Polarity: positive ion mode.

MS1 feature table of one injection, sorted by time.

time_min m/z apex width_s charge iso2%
17.30 494.465 2.4e1 3 - -
17.30 555.578 2.4e1 5 - -
17.30 518.468 2.0e1 4 - -
17.30 515.426 1.8e1 8 - -
17.30 261.139 1.6e1 3 - -
17.31 591.556 4.9e1 5 - -
17.31 691.519 3.7e1 7 - -
17.31 601.556 3.7e1 4 - -
17.31 684.658 3.3e1 5 - -
17.31 385.298 3.2e1 23 - -
17.31 406.338 2.7e1 6 - -
17.31 521.486 2.4e1 3 - -
17.31 777.556 2.3e1 4 - -
17.31 686.204 1.6e1 3 - -
17.31 498.411 1.1e1 2 - -
17.32 676.661 4.9e1 7 - -
17.32 401.289 4.3e1 5 - -
17.32 770.583 3.1e1 5 - -
17.32 571.489 2.4e1 5 - -
17.32 102.092 2.2e1 5 - -
17.32 528.557 2.2e1 14 - -
17.32 339.356 2.1e1 8 - -
17.32 513.529 1.2e1 4 - -
17.32 555.466 1.2e1 5 - -
17.32 605.422 1.0e1 5 - -
17.33 657.616 3.1e1 4 - -
17.33 697.661 2.6e1 9 - -
17.33 542.434 1.9e1 5 - -
17.33 734.738 1.8e1 5 - -
17.33 491.432 1.4e1 6 - -
17.34 658.624 4.7e1 4 - -
17.34 563.532 4.5e1 22 - -
17.34 672.640 4.3e1 6 - -
17.34 613.553 3.6e1 4 - -
17.34 677.682 3.3e1 7 - -
17.34 559.497 3.2e1 2 - -
17.34 588.554 4.8e1 17 - -
17.34 581.583 4.4e1 9 - -
17.34 694.509 4.3e1 6 - -
17.34 645.610 4.0e1 5 - -
17.34 651.653 3.3e1 5 - -
17.34 532.482 2.8e1 10 - -
17.34 489.352 2.7e1 4 - -
17.34 705.700 2.2e1 6 - -
17.34 511.509 2.1e1 6 - -
17.34 507.481 1.9e1 4 - -
17.34 729.617 1.7e1 6 - -
17.34 391.285 1.6e1 4 - -
17.34 170.102 1.4e1 5 - -
17.34 495.458 1.4e1 5 - -
17.34 124.091 1.3e1 14 - -
17.35 567.569 4.4e1 12 - -
17.35 534.512 3.5e1 5 - -
17.35 479.435 1.6e1 5 - -
17.36 524.520 4.4e1 5 - -
17.36 508.484 3.7e1 5 - -
17.36 659.638 3.2e1 8 - -
17.36 655.596 2.7e1 5 - -
17.36 545.483 2.5e1 10 - -
17.36 709.539 2.3e1 3 - -
17.36 444.342 1.5e1 8 - -
17.37 605.575 4.8e1 5 - -
17.37 609.616 4.5e1 3 - -
17.37 601.534 4.4e1 4 - -
17.37 686.644 4.0e1 4 - -
17.37 670.632 3.7e1 7 - -
17.37 553.557 3.5e1 5 - -
17.37 487.365 3.2e1 6 - -
17.37 406.345 3.0e1 5 - -
17.37 525.520 2.5e1 6 - -
17.37 226.962 1.8e1 6 - -
17.37 847.652 1.6e1 4 - -
17.38 589.554 4.5e1 5 - -
17.38 217.109 3.1e1 11 - -
17.38 371.289 2.4e1 4 - -
17.38 494.476 2.2e1 4 - -
17.39 678.684 4.8e1 4 1 -
17.39 663.480 4.4e1 7 - -
17.39 457.356 1.3e1 4 - -
17.39 702.698 4.1e1 9 - -
17.39 575.532 3.5e1 4 - -
17.39 520.489 3.5e1 27 - -
17.39 612.644 2.6e1 4 - -
17.39 544.494 2.4e1 5 - -
17.39 542.577 2.0e1 3 - -
17.39 355.286 1.2e1 4 - -
17.39 111.021 8.5e0 3 - -
17.40 551.536 3.9e1 4 - -
17.40 407.334 1.6e1 4 - -
17.41 526.539 4.4e1 16 - -
17.41 574.542 3.9e1 5 - -
17.41 265.973 2.8e1 5 - -
17.41 498.508 2.5e1 10 - -
17.41 585.505 2.3e1 6 - -
17.41 102.094 1.9e1 4 - -
17.42 619.595 4.9e1 3 - -
17.42 557.485 1.8e1 8 - -
17.42 517.454 1.8e1 7 - -
17.43 146.986 3.8e1 30 - -
17.43 601.546 3.5e1 4 - -
